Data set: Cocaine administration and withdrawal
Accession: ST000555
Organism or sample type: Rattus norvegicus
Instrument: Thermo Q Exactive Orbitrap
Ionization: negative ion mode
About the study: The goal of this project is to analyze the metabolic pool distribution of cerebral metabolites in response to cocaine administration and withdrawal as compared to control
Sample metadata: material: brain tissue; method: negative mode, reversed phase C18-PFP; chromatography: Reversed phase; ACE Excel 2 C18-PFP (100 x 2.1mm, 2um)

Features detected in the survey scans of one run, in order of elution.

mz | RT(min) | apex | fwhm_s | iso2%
501.3 | 2.67 | 5.7e3 | 3 | -
387.2 | 2.68 | 1.2e4 | 2 | -
819.6 | 2.68 | 7.7e3 | 3 | 25
261.2 | 2.69 | 9.7e3 | 2 | -
241.1 | 2.69 | 5.8e3 | 3 | -
780.1 | 2.69 | 1.1e4 | 2 | -
870.2 | 2.70 | 6.4e3 | 4 | -
271.2 | 2.71 | 2.1e4 | 2 | -
486.1 | 2.71 | 1.4e4 | 2 | -
917.2 | 2.71 | 7.1e3 | 4 | -
502.2 | 2.71 | 6.4e3 | 6 | -
424.1 | 2.72 | 2.8e4 | 5 | -
571.3 | 2.72 | 1.7e4 | 2 | -
916.5 | 2.72 | 1.5e4 | 3 | -
471.3 | 2.72 | 1.2e4 | 1 | -
373.2 | 2.72 | 1.2e4 | 2 | -
222.6 | 2.73 | 3.6e4 | 2 | -
468.2 | 2.73 | 8.3e3 | 2 | -
882.8 | 2.73 | 7.7e3 | 4 | -
892.6 | 2.73 | 7.4e3 | 4 | -
522.2 | 2.73 | 6.6e3 | 3 | -
293.1 | 2.73 | 6.0e3 | 2 | -
873.1 | 2.73 | 1.3e4 | 3 | -
839.2 | 2.73 | 7.0e3 | 5 | -
828.1 | 2.74 | 3.5e4 | 3 | -
355.2 | 2.74 | 2.4e4 | 2 | -
338.2 | 2.74 | 1.4e4 | 2 | -
837.2 | 2.74 | 1.4e4 | 4 | -
512.0 | 2.74 | 8.1e3 | 3 | -
601.9 | 2.75 | 3.5e4 | 1 | 11
335.2 | 2.75 | 1.5e4 | 1 | -
345.1 | 2.75 | 9.5e3 | 2 | -
588.0 | 2.75 | 6.6e3 | 2 | -
304.2 | 2.75 | 6.0e3 | 2 | -
467.2 | 2.76 | 7.3e3 | 3 | -
624.1 | 2.76 | 6.5e3 | 2 | -
242.2 | 2.77 | 1.7e4 | 2 | -
838.2 | 2.77 | 9.2e3 | 4 | -
814.3 | 2.77 | 7.3e3 | 5 | -
711.9 | 2.77 | 7.2e3 | 1 | -
858.9 | 2.77 | 6.1e3 | 3 | -
378.1 | 2.77 | 1.9e4 | 3 | -
380.2 | 2.77 | 1.5e4 | 3 | -
230.2 | 2.77 | 1.3e4 | 2 | -
800.8 | 2.77 | 1.2e4 | 3 | -
381.2 | 2.77 | 6.2e3 | 3 | -
359.1 | 2.78 | 1.4e4 | 2 | -
969.1 | 2.78 | 8.0e3 | 2 | -
823.1 | 2.78 | 7.9e3 | 2 | -
631.3 | 2.78 | 6.1e3 | 4 | -
938.8 | 2.78 | 5.7e3 | 5 | -
425.3 | 2.79 | 1.1e4 | 2 | -
780.5 | 2.79 | 8.0e3 | 4 | -
370.1 | 2.80 | 1.0e4 | 2 | -
323.2 | 2.80 | 8.8e3 | 2 | -
911.3 | 2.81 | 1.5e4 | 3 | -
305.1 | 2.81 | 1.1e4 | 2 | -
861.0 | 2.81 | 9.5e3 | 3 | -
410.3 | 2.81 | 1.3e4 | 2 | -
736.2 | 2.81 | 9.0e3 | 2 | -
951.8 | 2.81 | 7.2e3 | 5 | -
908.2 | 2.81 | 6.1e3 | 5 | -
265.1 | 2.83 | 2.7e4 | 2 | -
739.9 | 2.83 | 7.9e3 | 4 | -
379.2 | 2.84 | 2.3e4 | 2 | -
263.1 | 2.84 | 2.1e4 | 2 | -
229.2 | 2.84 | 1.3e4 | 2 | -
738.8 | 2.84 | 9.2e3 | 4 | -
848.4 | 2.84 | 6.3e3 | 4 | -
359.2 | 2.85 | 1.7e4 | 2 | -
574.2 | 2.85 | 1.1e4 | 2 | -
642.1 | 2.85 | 1.1e4 | 2 | -
953.4 | 2.85 | 7.3e3 | 2 | -
515.3 | 2.85 | 1.4e4 | 2 | -
397.0 | 2.85 | 1.1e4 | 2 | -
607.3 | 2.85 | 6.2e3 | 2 | -
524.2 | 2.85 | 5.9e3 | 3 | -
522.2 | 2.86 | 1.1e4 | 4 | -
337.2 | 2.87 | 3.0e4 | 2 | 11
543.2 | 2.87 | 1.3e4 | 4 | -
206.0 | 2.88 | 2.6e4 | 2 | -
699.1 | 2.88 | 2.1e4 | 5 | 17
350.2 | 2.88 | 1.6e4 | 2 | -
721.1 | 2.88 | 1.1e4 | 2 | -
354.3 | 2.88 | 6.9e3 | 3 | -
340.2 | 2.88 | 6.8e3 | 6 | -
699.0 | 2.89 | 2.1e4 | 3 | 17
267.1 | 2.89 | 6.3e3 | 3 | -
336.1 | 2.89 | 3.2e4 | 2 | -
318.1 | 2.89 | 9.7e3 | 3 | -
441.2 | 2.89 | 7.9e3 | 1 | -
388.1 | 2.89 | 7.9e3 | 3 | -
328.2 | 2.90 | 1.9e4 | 2 | -
859.2 | 2.90 | 1.7e4 | 3 | -
424.2 | 2.90 | 1.4e4 | 2 | -
692.0 | 2.90 | 1.3e4 | 3 | -
332.2 | 2.90 | 1.0e4 | 2 | -
433.3 | 2.90 | 9.5e3 | 2 | -
870.4 | 2.90 | 8.4e3 | 3 | -
658.0 | 2.90 | 7.9e3 | 2 | -
437.1 | 2.90 | 7.1e3 | 3 | -
542.1 | 2.90 | 6.8e3 | 3 | -
282.0 | 2.90 | 6.7e3 | 4 | -
240.2 | 2.90 | 6.7e3 | 4 | -
804.4 | 2.90 | 6.6e3 | 2 | -
279.2 | 2.90 | 6.2e3 | 4 | -
862.5 | 2.90 | 6.1e3 | 2 | -
330.2 | 2.91 | 2.9e4 | 2 | -
622.1 | 2.91 | 2.3e4 | 2 | -
642.0 | 2.91 | 2.1e4 | 2 | -
839.1 | 2.91 | 1.9e4 | 3 | -
894.3 | 2.91 | 1.6e4 | 2 | -
993.3 | 2.91 | 1.2e4 | 1 | -
355.3 | 2.91 | 1.1e4 | 3 | -
654.3 | 2.91 | 9.6e3 | 2 | -
845.1 | 2.91 | 9.6e3 | 4 | -
430.2 | 2.91 | 8.8e3 | 2 | -
906.1 | 2.91 | 8.3e3 | 2 | -
495.1 | 2.91 | 8.3e3 | 2 | -
855.6 | 2.91 | 8.0e3 | 2 | -
428.3 | 2.91 | 8.0e3 | 3 | -
129.1 | 2.91 | 7.5e3 | 3 | -
378.2 | 2.91 | 7.0e3 | 2 | -
891.0 | 2.91 | 7.0e3 | 2 | -
663.1 | 2.91 | 6.9e3 | 2 | -
344.3 | 2.91 | 6.6e3 | 5 | -
691.4 | 2.91 | 6.6e3 | 3 | -
277.2 | 2.91 | 6.5e3 | 2 | -
946.8 | 2.91 | 6.1e3 | 3 | -
662.1 | 2.91 | 6.0e3 | 2 | -
818.0 | 2.91 | 5.9e3 | 3 | -
528.3 | 2.91 | 5.9e3 | 2 | -
986.7 | 2.91 | 5.8e3 | 1 | -
296.0 | 2.91 | 5.8e3 | 4 | -
181.0 | 2.91 | 2.7e4 | 2 | -
841.0 | 2.91 | 2.6e4 | 3 | -
509.4 | 2.91 | 1.9e4 | 2 | 18
660.2 | 2.91 | 1.7e4 | 2 | -
183.1 | 2.91 | 1.3e4 | 2 | -
258.1 | 2.91 | 1.1e4 | 1 | -
301.2 | 2.91 | 1.1e4 | 3 | -
636.2 | 2.91 | 1.0e4 | 2 | -
540.2 | 2.91 | 9.8e3 | 3 | -
644.1 | 2.91 | 9.1e3 | 3 | -
634.9 | 2.91 | 8.6e3 | 3 | -
708.0 | 2.91 | 8.5e3 | 2 | -
244.0 | 2.91 | 8.5e3 | 2 | -
849.6 | 2.91 | 8.2e3 | 4 | -
886.1 | 2.91 | 8.1e3 | 3 | -
927.9 | 2.91 | 7.8e3 | 3 | -
890.4 | 2.91 | 7.7e3 | 3 | -
857.1 | 2.91 | 7.7e3 | 2 | -
967.4 | 2.91 | 7.3e3 | 3 | -
427.4 | 2.91 | 7.3e3 | 2 | -
984.6 | 2.91 | 7.1e3 | 3 | -
405.1 | 2.91 | 6.9e3 | 2 | -
554.1 | 2.91 | 6.9e3 | 2 | -
503.2 | 2.91 | 6.7e3 | 3 | -
541.2 | 2.91 | 6.6e3 | 4 | -
685.3 | 2.91 | 6.2e3 | 2 | -
913.0 | 2.91 | 6.1e3 | 3 | -
487.1 | 2.91 | 5.9e3 | 2 | -
251.2 | 2.91 | 5.9e3 | 1 | -
887.9 | 2.91 | 5.8e3 | 5 | -
640.0 | 2.92 | 2.9e4 | 2 | -
302.1 | 2.92 | 2.7e4 | 2 | -
838.8 | 2.92 | 2.4e4 | 3 | -
423.1 | 2.92 | 2.0e4 | 3 | -
438.1 | 2.92 | 1.9e4 | 1 | -
892.9 | 2.92 | 1.9e4 | 3 | -
638.0 | 2.92 | 1.4e4 | 2 | -
573.2 | 2.92 | 1.4e4 | 2 | -
863.1 | 2.92 | 1.2e4 | 2 | -
980.8 | 2.92 | 1.1e4 | 2 | -
303.2 | 2.92 | 1.1e4 | 2 | -
878.2 | 2.92 | 1.0e4 | 4 | -
881.8 | 2.92 | 1.0e4 | 3 | -
577.9 | 2.92 | 9.8e3 | 2 | -
624.1 | 2.92 | 9.5e3 | 2 | -
317.2 | 2.92 | 7.6e3 | 4 | -
803.2 | 2.92 | 7.2e3 | 3 | -
952.8 | 2.92 | 6.9e3 | 5 | -
351.1 | 2.92 | 6.9e3 | 2 | -
645.2 | 2.92 | 6.9e3 | 2 | -
729.7 | 2.92 | 6.8e3 | 4 | -
504.2 | 2.92 | 6.5e3 | 5 | -
816.2 | 2.92 | 6.2e3 | 3 | -
556.6 | 2.92 | 6.1e3 | 5 | -
529.4 | 2.92 | 6.0e3 | 3 | -
546.2 | 2.92 | 5.9e3 | 3 | -
479.3 | 2.92 | 5.8e3 | 4 | -
972.2 | 2.92 | 5.7e3 | 3 | -
446.0 | 2.93 | 3.3e4 | 2 | 11
956.8 | 2.93 | 2.3e4 | 1 | -
958.9 | 2.93 | 2.2e4 | 2 | 17
932.5 | 2.93 | 1.0e4 | 2 | -
750.6 | 2.93 | 9.2e3 | 4 | -
805.3 | 2.93 | 8.7e3 | 2 | -
582.3 | 2.93 | 8.5e3 | 4 | -
979.0 | 2.93 | 8.4e3 | 4 | -
803.8 | 2.93 | 8.3e3 | 3 | -
575.1 | 2.93 | 7.9e3 | 2 | -
467.1 | 2.93 | 7.7e3 | 2 | -
868.0 | 2.93 | 6.4e3 | 2 | -
480.3 | 2.93 | 6.1e3 | 2 | -
790.1 | 2.93 | 6.0e3 | 3 | -
583.1 | 2.93 | 2.2e4 | 2 | -
558.5 | 2.93 | 2.0e4 | 2 | -
945.5 | 2.93 | 1.7e4 | 2 | -
560.8 | 2.93 | 1.3e4 | 2 | -
781.8 | 2.93 | 1.1e4 | 2 | -
760.2 | 2.93 | 9.2e3 | 3 | -
616.9 | 2.93 | 9.1e3 | 2 | -
477.3 | 2.93 | 7.4e3 | 4 | -
466.2 | 2.93 | 7.3e3 | 3 | -
272.1 | 2.93 | 6.9e3 | 5 | -
934.7 | 2.93 | 6.8e3 | 2 | -
866.3 | 2.93 | 6.4e3 | 2 | -
241.3 | 2.93 | 6.1e3 | 3 | -
885.4 | 2.93 | 6.0e3 | 5 | -
593.5 | 2.93 | 5.8e3 | 4 | -
990.4 | 2.93 | 5.8e3 | 3 | -
732.0 | 2.94 | 2.9e4 | 2 | -
270.0 | 2.94 | 2.0e4 | 4 | -
909.0 | 2.94 | 1.6e4 | 2 | -
731.4 | 2.94 | 1.4e4 | 2 | -
770.4 | 2.94 | 8.5e3 | 2 | -
343.2 | 2.94 | 7.8e3 | 4 | -
630.3 | 2.94 | 7.3e3 | 2 | -
836.1 | 2.94 | 7.1e3 | 5 | -
963.9 | 2.94 | 6.8e3 | 4 | -
991.0 | 2.94 | 5.8e3 | 3 | -
884.5 | 2.94 | 5.7e3 | 3 | -
605.3 | 2.95 | 3.7e4 | 3 | -
338.2 | 2.95 | 1.2e4 | 2 | -
988.9 | 2.95 | 1.1e4 | 2 | -
603.9 | 2.95 | 1.1e4 | 5 | -
897.4 | 2.95 | 1.1e4 | 4 | -
731.1 | 2.95 | 1.0e4 | 3 | -
293.3 | 2.95 | 9.7e3 | 2 | -
628.2 | 2.95 | 7.4e3 | 2 | -
756.2 | 2.95 | 6.6e3 | 4 | -
615.6 | 2.95 | 6.3e3 | 2 | -
747.2 | 2.95 | 1.6e4 | 5 | -
718.9 | 2.95 | 1.1e4 | 3 | -
835.1 | 2.95 | 7.8e3 | 3 | -
920.2 | 2.95 | 6.3e3 | 4 | -
888.7 | 2.96 | 1.7e4 | 2 | -
193.1 | 2.96 | 8.8e3 | 2 | -
458.1 | 2.97 | 9.1e3 | 4 | -
601.9 | 2.98 | 1.4e4 | 2 | -
765.0 | 2.98 | 1.1e4 | 4 | -
767.1 | 2.98 | 9.9e3 | 3 | -
559.4 | 2.98 | 9.8e3 | 2 | -
422.1 | 2.98 | 6.0e3 | 3 | -
766.3 | 2.98 | 6.0e3 | 2 | -
769.0 | 2.98 | 5.8e3 | 4 | -
382.0 | 2.98 | 1.9e4 | 3 | -
882.4 | 2.98 | 1.3e4 | 2 | -
384.1 | 2.98 | 7.3e3 | 4 | -
279.3 | 2.99 | 9.2e3 | 2 | -
715.9 | 2.99 | 7.3e3 | 2 | -
705.2 | 3.00 | 1.5e4 | 2 | -
735.1 | 3.00 | 1.4e4 | 3 | -
642.5 | 3.00 | 1.2e4 | 2 | -
760.2 | 3.00 | 1.1e4 | 4 | -
504.3 | 3.00 | 8.0e3 | 2 | -
287.1 | 3.01 | 1.8e4 | 3 | -
892.5 | 3.01 | 7.2e3 | 4 | -
893.5 | 3.01 | 6.6e3 | 2 | -
773.1 | 3.02 | 3.1e4 | 3 | -
750.3 | 3.02 | 2.8e4 | 3 | -
903.6 | 3.02 | 2.1e4 | 2 | -
770.4 | 3.02 | 2.0e4 | 3 | -
241.2 | 3.02 | 1.7e4 | 2 | -
775.2 | 3.02 | 1.6e4 | 3 | -
271.2 | 3.02 | 1.6e4 | 2 | -
759.5 | 3.02 | 1.3e4 | 3 | -
242.1 | 3.02 | 8.9e3 | 2 | -
338.3 | 3.02 | 8.3e3 | 4 | -
411.1 | 3.02 | 6.0e3 | 3 | -
906.3 | 3.02 | 5.8e3 | 5 | -
377.2 | 3.02 | 1.9e4 | 2 | -
397.2 | 3.02 | 1.8e4 | 3 | -
759.2 | 3.02 | 9.5e3 | 3 | -
748.0 | 3.02 | 6.9e3 | 2 | -
789.1 | 3.02 | 6.7e3 | 6 | -
847.0 | 3.03 | 1.5e4 | 2 | -
227.1 | 3.03 | 1.0e4 | 2 | -
795.0 | 3.03 | 7.8e3 | 4 | -
602.9 | 3.03 | 6.9e3 | 3 | -
428.2 | 3.03 | 6.2e3 | 4 | -
253.2 | 3.04 | 1.9e4 | 2 | -
465.2 | 3.04 | 8.4e3 | 2 | -
504.2 | 3.05 | 5.9e3 | 3 | -
991.3 | 3.05 | 1.5e4 | 5 | -
713.4 | 3.05 | 9.4e3 | 3 | -
301.2 | 3.05 | 7.1e3 | 5 | -
309.2 | 3.05 | 6.2e3 | 2 | -
241.1 | 3.06 | 1.1e4 | 2 | -
507.3 | 3.06 | 1.0e4 | 2 | -
314.2 | 3.06 | 5.8e3 | 3 | -
373.0 | 3.07 | 2.4e4 | 2 | -
970.7 | 3.07 | 9.9e3 | 3 | -
891.0 | 3.07 | 6.7e3 | 2 | -
471.3 | 3.08 | 3.7e4 | 2 | 19
283.2 | 3.08 | 2.5e4 | 2 | 16
879.9 | 3.08 | 1.4e4 | 3 | -
493.3 | 3.08 | 9.1e3 | 2 | -
207.0 | 3.08 | 7.0e3 | 2 | -
971.1 | 3.08 | 6.4e3 | 4 | -
970.2 | 3.08 | 6.4e3 | 5 | -
348.9 | 3.09 | 1.7e4 | 2 | -
224.1 | 3.09 | 1.0e4 | 2 | -
553.2 | 3.09 | 9.1e3 | 2 | -
305.1 | 3.09 | 6.2e3 | 4 | -
560.1 | 3.09 | 6.0e3 | 4 | -
681.1 | 3.09 | 5.9e3 | 1 | -
558.8 | 3.09 | 3.5e4 | 1 | -
558.0 | 3.09 | 8.4e3 | 2 | -
739.1 | 3.09 | 6.2e3 | 3 | -
605.1 | 3.09 | 5.7e3 | 2 | -
666.7 | 3.10 | 1.5e4 | 3 | -
422.1 | 3.10 | 6.0e3 | 5 | -
889.1 | 3.12 | 8.3e3 | 2 | -
803.0 | 3.12 | 6.2e3 | 4 | -
857.1 | 3.13 | 6.4e3 | 4 | -
228.1 | 3.13 | 3.6e4 | 2 | -
300.3 | 3.13 | 8.7e3 | 3 | -
780.1 | 3.13 | 6.8e3 | 3 | -
547.0 | 3.13 | 6.2e3 | 3 | -
312.2 | 3.13 | 5.8e3 | 3 | -
787.3 | 3.13 | 5.7e3 | 3 | -
629.7 | 3.14 | 3.8e4 | 2 | 23
627.8 | 3.14 | 3.2e4 | 2 | -
754.0 | 3.14 | 3.0e4 | 3 | -
619.4 | 3.14 | 2.8e4 | 3 | -
775.8 | 3.14 | 2.3e4 | 3 | -
773.9 | 3.14 | 1.9e4 | 4 | -
789.9 | 3.14 | 1.7e4 | 2 | -
787.9 | 3.14 | 1.5e4 | 1 | -
229.2 | 3.14 | 1.4e4 | 3 | 13
225.2 | 3.14 | 1.3e4 | 3 | -
777.7 | 3.14 | 1.0e4 | 3 | -
385.1 | 3.14 | 9.7e3 | 3 | -
788.9 | 3.14 | 9.6e3 | 3 | -
470.3 | 3.14 | 8.0e3 | 3 | -
527.0 | 3.14 | 7.8e3 | 3 | -
190.1 | 3.14 | 6.9e3 | 3 | -
525.0 | 3.14 | 6.9e3 | 3 | -
742.2 | 3.14 | 6.4e3 | 3 | -
618.3 | 3.14 | 6.2e3 | 3 | -
998.0 | 3.15 | 2.8e4 | 2 | -
752.0 | 3.15 | 2.7e4 | 3 | -
773.8 | 3.15 | 2.5e4 | 3 | -
996.7 | 3.15 | 2.4e4 | 3 | -
484.2 | 3.15 | 2.1e4 | 3 | -
756.0 | 3.15 | 1.6e4 | 3 | -
627.3 | 3.15 | 1.6e4 | 4 | -
750.0 | 3.15 | 1.5e4 | 3 | -
771.8 | 3.15 | 1.3e4 | 3 | -
562.3 | 3.15 | 6.7e3 | 2 | -
616.0 | 3.15 | 6.7e3 | 4 | -
795.0 | 3.15 | 1.8e4 | 3 | -
632.8 | 3.15 | 1.7e4 | 3 | 27
792.9 | 3.15 | 1.5e4 | 3 | -
700.9 | 3.15 | 1.4e4 | 2 | -
793.8 | 3.15 | 1.3e4 | 2 | -
702.9 | 3.15 | 1.1e4 | 4 | -
995.7 | 3.15 | 8.8e3 | 3 | -
459.2 | 3.15 | 7.6e3 | 3 | -
744.7 | 3.15 | 7.4e3 | 3 | -
621.3 | 3.15 | 6.9e3 | 3 | -
858.2 | 3.15 | 6.5e3 | 2 | -
903.0 | 3.15 | 6.3e3 | 3 | -
330.2 | 3.15 | 6.2e3 | 2 | -
328.0 | 3.16 | 1.2e4 | 3 | -
326.0 | 3.16 | 1.2e4 | 4 | -
388.0 | 3.16 | 8.5e3 | 3 | -
994.8 | 3.16 | 8.5e3 | 4 | -
620.4 | 3.16 | 7.6e3 | 9 | -
585.3 | 3.16 | 7.0e3 | 4 | -
590.1 | 3.16 | 6.7e3 | 3 | -
717.5 | 3.17 | 1.3e4 | 3 | -
458.1 | 3.17 | 1.2e4 | 4 | -
592.3 | 3.17 | 6.7e3 | 3 | -
368.2 | 3.17 | 6.4e3 | 4 | -
354.1 | 3.18 | 1.8e4 | 4 | 26
415.2 | 3.18 | 6.1e3 | 6 | -
647.4 | 3.18 | 6.9e3 | 2 | -
431.2 | 3.19 | 2.2e4 | 2 | 16
605.1 | 3.19 | 7.4e3 | 4 | -
223.2 | 3.20 | 7.6e3 | 3 | -
739.6 | 3.21 | 8.0e3 | 3 | -
975.8 | 3.21 | 6.2e3 | 3 | -
974.4 | 3.22 | 1.8e4 | 3 | -
985.7 | 3.22 | 6.6e3 | 3 | -
946.5 | 3.23 | 1.9e4 | 2 | -
285.2 | 3.23 | 9.7e3 | 3 | -
801.2 | 3.23 | 6.0e3 | 4 | -
